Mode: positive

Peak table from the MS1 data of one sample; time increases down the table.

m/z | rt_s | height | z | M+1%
846.137 | 221 | 6.4e1 | - | -
1168.749 | 221 | 4.8e1 | - | -
794.144 | 222 | 2.1e2 | - | -
795.149 | 222 | 1.8e2 | 1 | 54
532.059 | 222 | 1.5e2 | - | -
648.083 | 222 | 1.4e2 | - | -
649.091 | 222 | 1.1e2 | - | -
833.123 | 222 | 9.0e1 | 1 | 60
652.090 | 222 | 9.0e1 | - | -
129.055 | 222 | 7.7e1 | - | -
419.582 | 222 | 4.9e1 | - | -
871.119 | 222 | 4.6e1 | - | -
790.146 | 222 | 4.4e1 | - | -
854.157 | 222 | 4.3e1 | - | -
1001.219 | 222 | 4.3e1 | - | -
867.103 | 222 | 6.5e1 | - | -
571.090 | 222 | 6.0e1 | - | -
182.064 | 223 | 1.6e2 | - | -
1220.223 | 223 | 1.4e2 | - | -
1222.226 | 223 | 1.3e2 | 1 | 52
477.994 | 223 | 6.5e1 | - | -
521.203 | 224 | 9.6e1 | 1 | 34
293.117 | 224 | 1.4e2 | - | -
506.179 | 224 | 4.9e1 | - | -
773.224 | 225 | 6.2e1 | - | -
866.123 | 225 | 1.3e2 | 1 | 52
538.327 | 225 | 9.7e1 | 1 | 27
877.157 | 225 | 7.3e1 | - | -
667.121 | 226 | 1.8e2 | - | -
176.969 | 226 | 1.6e2 | - | -
1183.285 | 226 | 1.5e2 | 1 | 64
440.041 | 226 | 1.2e2 | - | -
796.240 | 226 | 8.2e1 | - | -
140.996 | 226 | 7.9e1 | - | -
831.173 | 226 | 6.5e1 | - | -
443.050 | 226 | 6.2e1 | - | -
238.988 | 226 | 5.1e1 | - | -
497.001 | 226 | 4.7e1 | - | -
386.119 | 226 | 1.5e2 | - | -
177.056 | 226 | 1.0e2 | - | -
224.067 | 226 | 8.6e1 | - | -
128.955 | 226 | 5.3e1 | - | -
505.185 | 227 | 1.6e2 | - | -
111.018 | 227 | 1.2e2 | - | -
498.259 | 227 | 8.6e1 | - | -
141.962 | 227 | 9.9e1 | - | -
456.153 | 228 | 1.9e2 | 1 | 27
308.113 | 228 | 1.7e2 | - | -
469.158 | 228 | 1.0e2 | - | -
603.325 | 228 | 4.5e1 | - | -
328.030 | 229 | 8.5e1 | - | -
546.056 | 229 | 8.5e1 | - | -
449.111 | 229 | 1.8e2 | - | -
114.962 | 230 | 5.2e1 | - | -
193.124 | 231 | 1.1e2 | - | -
611.168 | 231 | 8.8e1 | - | -
334.021 | 231 | 7.2e1 | - | -
431.118 | 231 | 4.7e1 | - | -
291.086 | 232 | 2.1e2 | - | -
674.270 | 232 | 5.0e1 | - | -
121.027 | 232 | 4.9e1 | - | -
139.990 | 233 | 6.5e1 | - | -
322.025 | 233 | 1.3e2 | - | -
479.117 | 233 | 1.1e2 | - | -
140.998 | 233 | 7.1e1 | - | -
443.052 | 233 | 6.8e1 | - | -
373.129 | 233 | 6.4e1 | - | -
324.019 | 233 | 6.3e1 | - | -
489.055 | 233 | 5.6e1 | - | -
404.155 | 234 | 1.2e2 | - | -
209.154 | 234 | 9.4e1 | - | -
425.086 | 234 | 1.7e2 | - | -
225.073 | 234 | 1.0e2 | - | -
628.202 | 234 | 8.0e1 | - | -
1115.187 | 235 | 1.6e2 | 1 | 68
950.128 | 235 | 1.5e2 | - | -
1276.249 | 235 | 1.0e2 | - | -
613.758 | 235 | 9.2e1 | - | -
1055.226 | 235 | 8.4e1 | - | -
676.312 | 235 | 8.1e1 | - | -
669.080 | 235 | 7.8e1 | - | -
548.050 | 235 | 7.0e1 | - | -
633.146 | 235 | 2.1e2 | 1 | 33
667.087 | 235 | 2.0e2 | - | -
303.049 | 235 | 1.5e2 | - | -
638.113 | 235 | 9.6e1 | 2 | 74
649.117 | 235 | 9.2e1 | 1 | 46
660.088 | 235 | 7.6e1 | - | -
706.096 | 235 | 6.7e1 | - | -
717.067 | 235 | 6.3e1 | - | -
703.067 | 235 | 6.1e1 | - | -
503.032 | 235 | 5.6e1 | - | -
739.050 | 235 | 5.4e1 | - | -
546.057 | 236 | 9.0e1 | - | -
705.083 | 236 | 7.7e1 | - | -
145.050 | 236 | 5.7e1 | - | -
521.019 | 236 | 5.3e1 | - | -
544.052 | 236 | 5.0e1 | - | -
720.332 | 236 | 4.5e1 | - | -
706.321 | 236 | 1.5e2 | 1 | 40
